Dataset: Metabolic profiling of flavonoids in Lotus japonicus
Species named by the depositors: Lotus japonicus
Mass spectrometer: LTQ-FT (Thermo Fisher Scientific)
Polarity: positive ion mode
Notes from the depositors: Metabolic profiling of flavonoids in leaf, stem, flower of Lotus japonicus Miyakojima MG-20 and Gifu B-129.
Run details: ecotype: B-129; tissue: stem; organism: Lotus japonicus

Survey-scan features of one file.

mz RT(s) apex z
433.113 2209 5.6e5 1
290.085 2209 7.4e4 2
814.988 2212 4.4e4 1
1157.334 2212 7.7e4 1
887.226 2213 5.3e4 -
751.244 2215 1.2e5 1
786.281 2215 9.9e4 1
791.236 2215 4.7e4 1
949.260 2219 5.3e4 1
721.234 2222 1.1e5 1
761.226 2222 4.3e4 1
376.038 2222 3.9e4 -
756.271 2223 1.1e5 1
609.181 2227 1.9e5 1
865.237 2237 1.2e5 1
860.281 2238 3.0e5 1
897.174 2238 3.9e4 1
756.271 2248 1.3e6 1
761.226 2248 4.3e5 1
378.136 2248 1.1e5 2
378.132 2248 4.9e4 2
721.233 2249 1.6e6 1
1494.507 2249 1.6e5 1
589.192 2249 1.4e5 1
360.617 2249 1.4e5 2
559.181 2249 1.1e5 1
1499.463 2249 7.4e4 -
360.614 2249 6.3e4 2
1225.321 2253 8.4e4 1
1203.339 2253 4.1e4 1
667.297 2255 1.5e5 1
303.050 2257 5.3e4 1
487.085 2259 1.4e5 1
303.050 2265 4.5e4 1
951.179 2269 2.3e5 1
303.050 2270 8.0e4 1
983.117 2270 7.4e4 1
991.111 2270 5.3e4 1
465.102 2271 1.8e6 1
232.551 2271 1.7e5 -
232.550 2271 7.1e4 -
433.113 2272 4.2e4 1
716.124 2272 3.8e4 2
841.275 2273 8.1e5 1
420.639 2273 6.9e4 2
863.257 2274 1.5e5 1
1269.610 2275 5.5e4 1
378.035 2277 3.9e4 -
667.297 2280 1.3e5 1
758.265 2288 5.7e4 1
619.202 2291 1.5e5 1
654.239 2291 1.4e5 1
1121.536 2292 1.9e5 1
659.194 2292 7.0e4 1
989.494 2293 3.9e4 1
484.239 2307 3.2e5 1
489.194 2307 1.4e5 1
955.398 2308 6.2e4 1
950.443 2309 3.8e4 1
1135.551 2311 5.5e5 1
567.777 2311 5.3e4 2
1157.534 2318 1.0e5 1
989.494 2318 8.0e4 1
471.347 2318 6.3e4 1
973.500 2318 5.8e4 1
797.468 2318 4.7e4 1
1151.547 2319 8.5e4 1
633.400 2319 7.4e4 1
635.254 2325 6.5e4 1
376.038 2326 3.9e4 -
850.276 2329 7.3e4 1
689.279 2330 2.0e5 1
667.297 2331 1.3e6 1
333.646 2331 4.6e4 2
333.649 2332 1.0e5 2
729.211 2332 4.3e4 1
629.184 2337 1.4e5 1
589.191 2338 3.9e5 1
624.229 2338 3.2e5 1
559.181 2338 7.2e4 1
519.207 2340 2.5e5 1
536.234 2340 1.8e5 1
541.189 2340 1.3e5 1
376.038 2340 4.2e4 -
501.197 2341 4.0e4 1
853.275 2346 2.0e5 1
498.254 2346 4.1e4 1
670.291 2347 1.5e5 1
635.254 2347 1.5e5 1
675.247 2347 5.0e4 1
1214.373 2351 4.2e4 1
667.297 2359 9.5e5 1
1011.476 2359 1.7e5 1
689.279 2359 8.3e4 1
816.292 2359 7.9e4 1
989.494 2360 1.5e6 1
494.748 2360 1.5e5 2
633.400 2360 1.3e5 1
471.347 2360 1.1e5 1
827.442 2360 8.5e4 1
333.649 2360 7.5e4 2
494.741 2360 6.4e4 2
615.389 2360 6.2e4 1
453.336 2360 4.8e4 1
821.247 2360 3.9e4 1
846.266 2365 5.2e5 1
851.221 2365 1.7e5 1
423.134 2365 4.2e4 2
829.240 2366 8.4e4 1
729.275 2366 4.5e4 1
793.219 2366 4.4e4 1
536.264 2366 4.0e4 1
378.035 2369 4.4e4 -
1253.614 2370 1.6e6 1
1253.560 2370 2.0e5 1
626.809 2370 1.6e5 2
626.798 2370 7.0e4 2
1107.558 2371 2.1e5 1
813.463 2371 1.3e5 1
1275.597 2371 1.1e5 1
959.520 2372 4.6e5 1
1091.563 2372 1.8e5 1
945.505 2372 6.5e4 1
479.761 2372 3.9e4 2
1254.117 2373 2.0e5 1
1264.607 2373 6.5e4 2
1262.129 2373 4.3e4 2
439.357 2374 4.3e4 1
746.307 2378 2.7e5 1
584.234 2378 4.7e4 1
711.270 2379 1.7e5 1
751.263 2379 1.5e5 1
729.281 2380 5.6e4 1
693.239 2382 3.9e4 1
919.189 2383 4.8e4 1
449.101 2383 3.8e4 1
449.108 2384 2.8e5 1
471.090 2385 6.1e4 -
848.296 2388 7.1e4 1
959.520 2402 4.8e4 1
376.038 2402 3.8e4 -
1253.614 2403 1.3e5 1
393.115 2405 6.7e4 1
388.160 2406 1.6e5 1
649.267 2406 4.5e4 1
644.312 2406 4.0e4 1
435.092 2408 2.7e5 1
848.296 2409 4.9e4 1
378.035 2410 3.9e4 -
756.270 2411 4.6e4 1
628.223 2424 2.5e5 1
633.179 2424 7.0e4 1
611.197 2424 6.6e4 1
533.129 2426 7.7e4 1
479.118 2428 7.0e4 1
371.131 2428 4.7e4 1
366.176 2429 9.3e4 1
449.108 2432 5.4e5 1
919.190 2432 9.9e4 1
471.090 2432 8.9e4 1
449.101 2432 7.4e4 1
224.554 2432 4.0e4 2
484.239 2445 2.7e5 1
489.194 2445 1.2e5 1
665.281 2449 4.0e5 1
479.118 2449 1.7e5 1
844.265 2449 9.2e4 1
376.038 2449 4.2e4 -
1121.573 2449 4.0e4 1
647.271 2450 4.9e4 1
684.250 2450 4.2e4 1
526.218 2451 4.8e4 1
1339.615 2452 1.4e5 1
959.520 2453 8.4e4 1
990.526 2454 7.0e4 1
617.405 2454 5.4e4 1
1267.631 2459 2.1e5 1
943.525 2459 4.0e4 1
859.250 2461 1.1e5 1
876.276 2461 9.0e4 1
760.323 2464 4.5e4 1
449.108 2464 3.1e5 1
449.101 2464 4.1e4 1
1206.589 2466 9.5e4 1
665.282 2469 1.6e5 1
271.188 2472 4.0e4 -
817.423 2474 1.1e6 1
409.216 2475 4.3e5 2
408.712 2475 9.6e4 2
541.298 2475 5.5e4 1
408.708 2475 4.2e4 2
976.546 2477 4.5e4 1
748.263 2479 7.1e4 1
1206.588 2482 5.4e4 1
536.233 2483 9.4e4 1
519.207 2483 8.1e4 1
541.189 2483 5.7e4 1
1119.557 2487 6.7e4 1
667.297 2497 1.7e5 1
1007.356 2501 4.0e4 1
1075.495 2502 1.2e5 1
971.317 2502 8.0e4 1
948.342 2503 9.3e4 1
705.236 2508 4.8e4 1
700.281 2509 1.0e5 1
718.252 2514 6.8e4 1
748.263 2519 1.1e5 1
1042.390 2519 7.4e4 1
1047.346 2519 5.3e4 1
376.038 2519 4.0e4 -
1007.353 2520 6.0e4 1
989.343 2522 4.2e4 -
459.222 2536 4.7e4 1
1007.354 2538 5.2e4 1
1047.346 2538 4.5e4 1
1121.572 2541 5.1e5 1
570.239 2541 3.4e5 1
575.194 2541 1.1e5 1
959.520 2541 1.1e5 1
1121.529 2541 7.0e4 1
1143.554 2541 5.8e4 1
560.787 2541 5.2e4 2
419.097 2546 5.2e4 1
1292.589 2547 4.9e4 1
628.317 2548 3.8e4 1
271.188 2548 3.8e4 1
541.298 2549 5.1e4 -
975.516 2549 3.8e4 1
633.273 2550 3.9e4 1
718.252 2555 4.3e4 1
667.297 2559 1.7e5 1
1267.594 2560 3.7e5 1
973.500 2561 1.5e5 1
1289.576 2561 3.9e4 1
1135.552 2562 4.5e4 1
1076.526 2563 1.6e5 1
1081.482 2563 4.4e4 1
959.520 2564 7.7e4 1
1253.614 2565 4.2e5 1
1121.573 2565 9.2e4 1
1275.597 2565 4.0e4 1
675.189 2567 7.8e4 1
653.207 2567 4.6e4 1
975.516 2568 5.2e4 1
670.234 2569 2.5e5 1
459.222 2569 1.8e5 1
859.338 2569 8.9e4 1
499.215 2569 5.5e4 1
894.375 2569 3.9e4 1
494.260 2570 1.2e5 1
490.171 2576 4.3e4 1
1259.602 2577 4.9e4 1
1237.619 2578 4.4e5 1
886.361 2578 1.6e5 1
943.525 2578 9.6e4 1
1075.567 2578 4.4e4 1
618.811 2578 4.1e4 2
1062.547 2583 3.9e4 1
565.119 2585 8.3e4 1
967.343 2594 1.6e5 1
477.103 2601 4.4e4 1
841.291 2604 4.2e4 1
376.038 2607 4.6e4 1
1092.064 2609 1.2e5 1
783.453 2610 7.0e4 1
929.510 2610 5.7e4 1
714.224 2611 4.4e5 1
697.198 2611 1.9e5 1
719.179 2611 1.1e5 1
439.357 2611 7.4e4 1
765.442 2611 4.9e4 1
1410.414 2611 4.8e4 1
378.035 2611 4.2e4 -
615.389 2612 4.9e4 1
945.505 2614 5.1e5 1
272.891 2614 4.7e4 -
472.754 2614 4.1e4 2
959.521 2615 3.2e5 1
813.463 2615 1.6e5 1
363.860 2615 4.7e4 3
272.892 2616 5.0e4 -
1237.621 2616 3.9e4 1
1091.561 2617 3.9e6 1
545.782 2617 4.4e5 2
545.773 2617 1.7e5 2
363.853 2617 1.2e5 3
363.857 2617 9.7e4 3
364.187 2617 5.3e4 -
459.223 2617 4.9e4 1
1113.545 2618 1.5e5 1
487.215 2623 4.6e4 1
482.260 2623 4.5e4 1
1205.557 2625 6.6e4 1
1135.551 2626 2.1e5 1
1121.572 2626 9.3e4 1
973.499 2627 6.6e4 1
1223.568 2639 1.0e5 1
560.234 2648 4.6e4 1
665.281 2651 1.1e5 1
1207.572 2657 1.9e5 1
1128.391 2658 1.0e5 1
1323.620 2658 9.3e4 1
1133.346 2658 6.1e4 1
943.525 2658 3.9e4 1
1045.333 2659 4.6e4 1
378.035 2659 4.1e4 -
1075.343 2660 1.1e5 1
897.280 2660 3.8e4 -
547.144 2661 8.3e4 1
575.194 2664 8.9e4 1
570.239 2665 2.4e5 1
700.244 2666 5.4e4 1
683.218 2666 5.1e4 1
1251.633 2668 6.1e4 1
560.234 2668 4.8e4 1
433.113 2669 6.3e4 1
271.188 2670 4.0e4 -
1121.573 2673 4.9e4 1
376.038 2675 4.8e4 -
1093.354 2676 6.7e4 1
378.035 2676 4.5e4 -
631.296 2678 1.1e6 2
631.282 2678 1.6e5 2
315.648 2678 9.3e4 -
420.526 2678 5.8e4 3
315.899 2678 4.7e4 -
420.531 2678 4.6e4 3
315.646 2678 4.3e4 2
1261.582 2679 2.1e6 1
630.793 2679 2.2e5 -
630.782 2679 9.2e4 -
642.287 2679 8.7e4 2
315.650 2679 5.3e4 2
558.267 2679 4.4e4 2
1115.526 2680 2.1e5 1
1099.531 2680 1.7e5 1
1283.566 2680 1.1e5 1
1272.575 2680 4.3e4 1
650.269 2681 4.2e4 -
1273.077 2683 5.8e4 1
953.473 2684 3.8e5 1
777.442 2684 1.1e5 1
1262.085 2684 9.5e4 1
791.421 2684 5.6e4 1
945.338 2692 1.3e5 1
980.375 2693 9.2e4 1
985.330 2693 4.3e4 1
727.208 2705 1.5e5 1
1251.635 2705 1.2e5 1
943.525 2705 4.3e4 1
726.297 2706 4.8e4 1
945.504 2712 2.4e5 -
549.124 2712 4.1e4 1
947.511 2713 3.8e4 1
946.508 2720 1.2e5 -
813.463 2720 4.4e4 1
1221.551 2733 1.2e5 1
378.035 2734 4.4e4 -
1251.598 2739 1.9e5 1
957.504 2739 6.1e4 1
1105.541 2739 4.5e4 1
1119.557 2740 4.4e4 1
885.353 2742 4.2e4 1
479.212 2745 1.8e5 1
973.499 2745 5.1e4 1
979.399 2745 4.3e4 1
496.239 2746 3.5e5 1
501.194 2746 2.0e5 1
533.131 2746 4.6e4 1
496.230 2746 4.6e4 1
1011.335 2746 4.2e4 1
995.363 2746 4.0e4 1
461.202 2747 1.7e5 1
1041.489 2752 1.3e5 1
927.291 2754 4.0e4 1
647.271 2758 5.1e4 1
1253.614 2761 4.1e4 1
953.473 2769 6.3e4 1
271.188 2775 3.9e4 -
1261.583 2777 3.7e5 1
631.295 2777 2.2e5 2
378.035 2790 4.3e4 -
376.038 2798 4.4e4 -
673.284 2802 5.2e4 1
651.302 2803 4.4e5 1
1105.578 2803 2.8e5 1
563.103 2803 4.3e4 1
943.525 2803 3.9e4 1
1119.557 2806 4.8e4 1
471.220 2807 1.4e5 1
466.265 2807 9.3e4 1
1251.599 2807 5.4e4 1
563.103 2836 1.5e5 1
989.343 2839 4.3e4 1
959.520 2842 4.7e4 1
625.212 2844 4.2e4 1
378.035 2844 4.1e4 -
647.194 2844 4.0e4 1
642.239 2846 1.3e5 1
971.353 2857 1.3e5 1
